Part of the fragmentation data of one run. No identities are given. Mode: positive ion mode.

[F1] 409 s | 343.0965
56.9655 680
131.0380 177
149.0485 389
197.0120 284
253.0743 699
271.0850 296
279.0536 539
297.0639 999
302.0694 274
320.0799 255

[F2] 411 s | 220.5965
56.9655 696
57.0706 999
90.9771 176
130.0101 79
131.0380 88
149.0485 190
179.0011 90
186.0346 104
197.0121 281
215.0220 73

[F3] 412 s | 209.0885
56.9655 214
69.0705 40
81.0703 79
84.9601 999
85.9636 115
102.9704 147
125.9862 109
126.9895 85
143.9966 200
145.0007 39

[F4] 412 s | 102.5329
56.9655 999
70.0131 138
79.0184 427
88.0235 179

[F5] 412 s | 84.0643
56.0502 999
67.0549 76

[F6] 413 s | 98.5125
56.9655 999
57.0454 35
70.0657 28

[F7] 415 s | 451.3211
93.0701 137
107.0859 273
133.1012 244
145.1012 346
157.1011 487
159.1166 999
171.1167 245
173.1330 131
187.1485 313
233.1537 515

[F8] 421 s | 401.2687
81.0704 254
105.0700 255
109.0648 257
131.0857 248
133.1014 222
145.1008 323
187.1482 320
215.1429 226
233.1533 999
401.2667 554

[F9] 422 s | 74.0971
56.0502 146
57.0342 65
57.0705 9
74.0969 999

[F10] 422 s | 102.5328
56.9655 999
70.0131 161
79.0184 383
88.0235 192

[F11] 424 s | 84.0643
56.0502 999
75.0066 55

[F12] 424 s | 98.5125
56.9655 999
57.0455 39

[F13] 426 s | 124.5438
83.0609 999
84.0448 179
84.0560 189
107.0607 374

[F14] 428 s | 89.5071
61.0291 330
72.0452 100
72.0813 999

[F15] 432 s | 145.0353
62.9297 454
78.9976 42
84.9600 23
97.0079 125
103.9557 133
104.0088 27
121.9662 948
122.0193 999
145.0352 277

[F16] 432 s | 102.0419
56.9655 999
70.0131 133
79.0184 432
88.0235 197

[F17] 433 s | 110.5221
56.9656 74
69.0453 78
72.9376 56
77.9993 110
87.0045 999
88.0046 243
88.0236 92
96.0096 137
97.0098 157
99.0139 90

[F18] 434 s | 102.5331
56.9655 999
70.0131 85
79.0184 470
88.0236 154

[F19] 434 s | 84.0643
56.0501 999
64.0824 56
70.0746 120
70.0788 394

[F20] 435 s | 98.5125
56.0500 31
56.9655 999
57.0454 95
70.0654 33
71.0180 52
79.0550 22

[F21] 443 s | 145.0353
62.9297 443
78.9976 35
86.0603 23
97.0079 81
103.9558 110
104.0089 34
121.9662 999
122.0192 679
140.0290 23
145.0353 169

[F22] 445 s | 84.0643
56.0502 999

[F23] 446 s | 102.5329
56.9655 999
70.0132 137
79.0184 332
88.0237 139

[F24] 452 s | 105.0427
53.0394 198
79.0548 999
95.0496 809
103.0545 743
105.0451 252

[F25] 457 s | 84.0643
56.0502 999
73.0437 46

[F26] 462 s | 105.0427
76.9006 182
79.0549 999
95.0494 452
103.0545 359
105.0451 282

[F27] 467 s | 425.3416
69.0704 594
81.0704 609
93.0704 492
95.0858 999
107.0858 569
109.1015 465
119.0855 500
121.1011 478
133.1010 861
159.1169 425

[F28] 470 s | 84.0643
54.0671 63
56.0502 999

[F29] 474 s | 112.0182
56.9655 30
68.0083 32
73.0447 28
77.0133 70
89.0023 999
97.0097 51
98.0076 620
112.0181 221

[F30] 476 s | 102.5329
56.9655 999
70.0130 91
79.0184 337
88.0235 158

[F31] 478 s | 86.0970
58.0657 81
69.0341 152
69.0704 208
86.0968 999

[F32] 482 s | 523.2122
215.0701 224
243.0647 716
271.0597 999
289.0703 173
341.1013 739
359.1121 303
375.1227 159
419.1484 661
445.1638 833
523.2117 153

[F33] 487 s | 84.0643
56.0502 999
65.9333 71
67.8871 64

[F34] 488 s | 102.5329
56.9655 999
70.0131 98
79.0184 501
88.0236 197

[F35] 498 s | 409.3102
67.0547 173
69.0705 512
81.0703 312
83.0858 205
93.0703 194
95.0858 340
107.0855 195
109.1014 226
284.1768 172
409.3081 999

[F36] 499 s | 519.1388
73.0473 307
91.0578 524
149.0448 270
167.0552 487
266.9987 193
281.0493 183
283.0296 225
299.0609 999
344.9755 230
415.0363 188

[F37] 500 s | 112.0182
59.9310 28
79.9972 78
88.0045 28
89.0023 999
97.0100 24
98.0076 550
100.9572 23
101.0110 67
107.0128 28
112.0181 323

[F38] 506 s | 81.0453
54.0346 773
79.0548 594
81.0452 999

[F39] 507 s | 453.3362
93.0702 410
95.0859 531
105.0702 379
107.0857 437
119.0855 504
121.1013 463
137.0958 403
251.1275 478
251.1637 820
453.3336 999

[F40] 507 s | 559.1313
54.0282 32
95.0861 35
128.1278 27
186.0429 31
320.8965 28
321.1822 159
324.3774 31
559.1310 999

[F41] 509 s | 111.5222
57.9355 20
70.0407 22
70.0658 104
78.9994 25
88.0046 999
89.0023 465
97.0099 620
98.0075 303
100.0122 26

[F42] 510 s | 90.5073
65.9959 57
72.0814 999
84.9922 55

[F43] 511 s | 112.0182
59.9309 20
79.9970 30
88.0045 65
89.0023 999
98.0076 670
100.0135 25
101.0114 30
112.0181 343

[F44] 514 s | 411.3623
69.0704 671
81.0704 470
93.0702 370
95.0858 999
107.0856 622
109.1013 510
119.0857 315
121.1012 413
135.1163 353
177.1636 338

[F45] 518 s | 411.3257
69.0705 795
81.0704 296
83.0859 166
93.0703 174
95.0859 407
105.0700 186
107.0858 255
109.1015 272
121.1010 204
411.3228 999

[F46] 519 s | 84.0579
56.0502 431
84.0560 999

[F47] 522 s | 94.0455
62.0243 59
71.0297 999
71.9045 44
80.0350 86

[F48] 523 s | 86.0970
58.0658 132
69.0340 65
69.0705 194
86.0968 999

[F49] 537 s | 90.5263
55.7192 101
61.1101 95
72.0812 999

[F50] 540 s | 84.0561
56.0502 457
57.0535 375
67.0551 33
84.0560 999

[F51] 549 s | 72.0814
53.0393 14
55.0186 22
55.0550 409
56.0503 18
57.0580 120
69.8247 85
72.0814 999

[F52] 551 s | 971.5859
219.1741 317
301.1768 228
369.2027 351
413.2301 107
677.3889 163
694.3658 110
733.4260 122
734.4365 113
938.5863 999
971.5825 919

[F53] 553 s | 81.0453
54.0346 999
79.0548 50
81.0452 660

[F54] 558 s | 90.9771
52.1094 400
57.8816 439
65.0392 518
71.1754 940
71.1792 999

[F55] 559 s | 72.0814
53.0393 10
54.0345 10
55.0186 29
55.0550 366
56.0502 15
57.0580 134
72.0813 999

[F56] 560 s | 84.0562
56.0502 610
57.0535 999
67.0298 22
84.0562 648

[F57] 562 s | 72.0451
53.0394 30
54.0345 28
55.0185 38
55.0550 999
56.0501 38
57.0580 310
72.0450 439

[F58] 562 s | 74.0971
56.0502 217
57.0342 27
57.0705 33
74.0970 999

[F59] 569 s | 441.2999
81.0706 222
107.0859 223
109.1012 270
121.0648 573
123.1165 240
149.1322 250
177.0907 294
219.1014 715
237.1117 999
441.2961 583

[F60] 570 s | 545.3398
57.0705 295
81.0703 41
95.0863 32
163.1114 76
251.0461 999
267.1222 45
307.1089 402
363.1707 567
419.2330 424
475.2959 99

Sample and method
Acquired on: Q Exactive Plus
Study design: Backyard soils from citizen scientists across the USA were profiled by untargeted LC-MS/MS to see how city, state and climate region shape soil metabolite composition. The design is observational, with samples grouped by collection location.
Method: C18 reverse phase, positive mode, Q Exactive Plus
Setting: city: Ladera Ranch
State: CA
Material: backyard soil
Extract: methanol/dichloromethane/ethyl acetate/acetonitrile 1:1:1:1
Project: Universtiy of Oklahoma USA soils 2019
Repository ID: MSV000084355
